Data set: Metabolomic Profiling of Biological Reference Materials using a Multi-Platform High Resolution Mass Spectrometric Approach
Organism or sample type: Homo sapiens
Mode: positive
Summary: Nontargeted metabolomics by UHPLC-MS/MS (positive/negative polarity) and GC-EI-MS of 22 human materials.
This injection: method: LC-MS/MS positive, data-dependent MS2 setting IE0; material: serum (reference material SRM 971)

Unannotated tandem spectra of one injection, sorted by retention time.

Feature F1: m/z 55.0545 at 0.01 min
very strong (> 50 %): 55.055
strong (15–50 %): 53.039 / 53.003

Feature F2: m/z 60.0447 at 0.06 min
very strong (> 50 %): 60.045
weak (≤ 4 %): 56.020

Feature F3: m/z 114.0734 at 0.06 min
very strong (> 50 %): 72.937 / 90.948
strong (15–50 %): 91.057 / 108.958
medium (4–15 %): 73.047 / 72.081

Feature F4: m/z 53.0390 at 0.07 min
very strong (> 50 %): 53.039
medium (4–15 %): 51.023
weak (≤ 4 %): 50.015

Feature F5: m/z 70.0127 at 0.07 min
very strong (> 50 %): 56.965
strong (15–50 %): 67.510

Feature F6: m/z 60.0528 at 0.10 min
very strong (> 50 %): 60.053
weak (≤ 4 %): 54.006

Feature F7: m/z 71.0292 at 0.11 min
very strong (> 50 %): 59.521 / 71.029 / 68.527
strong (15–50 %): 58.998
medium (4–15 %): 53.003 / 60.022 / 54.034 / 55.935 / 56.965 / 56.323

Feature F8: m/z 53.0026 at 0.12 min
very strong (> 50 %): 53.003
weak (≤ 4 %): 51.023 / 50.015

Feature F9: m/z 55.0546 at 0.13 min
very strong (> 50 %): 55.055
strong (15–50 %): 53.039 / 53.003
weak (≤ 4 %): 51.023

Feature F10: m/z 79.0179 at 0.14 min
very strong (> 50 %): 56.965
strong (15–50 %): 76.515 / 67.510 / 53.003
medium (4–15 %): 53.039 / 55.018 / 52.031 / 58.505

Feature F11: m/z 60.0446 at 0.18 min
very strong (> 50 %): 60.045 / 60.053 / 60.081

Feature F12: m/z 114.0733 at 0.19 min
very strong (> 50 %): 72.937 / 90.948
strong (15–50 %): 91.057 / 108.958
medium (4–15 %): 73.047 / 72.081

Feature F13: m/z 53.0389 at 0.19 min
very strong (> 50 %): 53.039
medium (4–15 %): 51.023
weak (≤ 4 %): 50.016

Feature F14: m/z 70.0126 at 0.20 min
very strong (> 50 %): 56.965
strong (15–50 %): 67.510

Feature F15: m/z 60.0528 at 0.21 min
very strong (> 50 %): 60.053
weak (≤ 4 %): 57.042

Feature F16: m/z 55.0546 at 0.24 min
very strong (> 50 %): 55.055
strong (15–50 %): 53.039 / 53.003
weak (≤ 4 %): 51.023

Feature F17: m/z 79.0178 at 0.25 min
very strong (> 50 %): 56.965
strong (15–50 %): 67.510 / 76.515 / 53.003
medium (4–15 %): 53.039 / 55.018 / 52.031

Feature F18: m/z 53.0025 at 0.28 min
very strong (> 50 %): 53.003
weak (≤ 4 %): 51.023 / 50.016

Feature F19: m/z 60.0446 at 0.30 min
very strong (> 50 %): 60.045
weak (≤ 4 %): 54.006

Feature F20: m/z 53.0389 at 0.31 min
very strong (> 50 %): 53.039
medium (4–15 %): 51.023
weak (≤ 4 %): 50.016

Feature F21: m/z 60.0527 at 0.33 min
very strong (> 50 %): 60.045 / 60.053 / 60.081

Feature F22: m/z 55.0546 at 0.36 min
very strong (> 50 %): 55.055
strong (15–50 %): 53.039 / 53.003
weak (≤ 4 %): 51.023

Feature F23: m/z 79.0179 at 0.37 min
very strong (> 50 %): 56.965
strong (15–50 %): 76.515 / 53.003 / 67.510
medium (4–15 %): 53.039 / 55.018

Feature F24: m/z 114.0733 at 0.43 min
very strong (> 50 %): 72.937 / 90.948
strong (15–50 %): 91.057 / 108.958
medium (4–15 %): 73.047 / 72.081

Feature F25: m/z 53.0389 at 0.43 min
very strong (> 50 %): 53.039
medium (4–15 %): 51.023
weak (≤ 4 %): 50.016

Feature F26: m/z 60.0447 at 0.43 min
very strong (> 50 %): 60.045 / 60.053 / 60.081
weak (≤ 4 %): 59.930 / 59.961

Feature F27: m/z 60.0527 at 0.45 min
very strong (> 50 %): 60.053
weak (≤ 4 %): 58.037 / 54.006

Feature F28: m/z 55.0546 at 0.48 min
very strong (> 50 %): 55.055
strong (15–50 %): 53.039 / 53.003
weak (≤ 4 %): 51.023

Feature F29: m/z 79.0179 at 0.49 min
very strong (> 50 %): 56.965
strong (15–50 %): 67.510 / 76.515 / 53.003
medium (4–15 %): 53.039 / 55.018

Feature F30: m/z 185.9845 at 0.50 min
very strong (> 50 %): 126.055 / 85.028 / 114.055
strong (15–50 %): 86.075
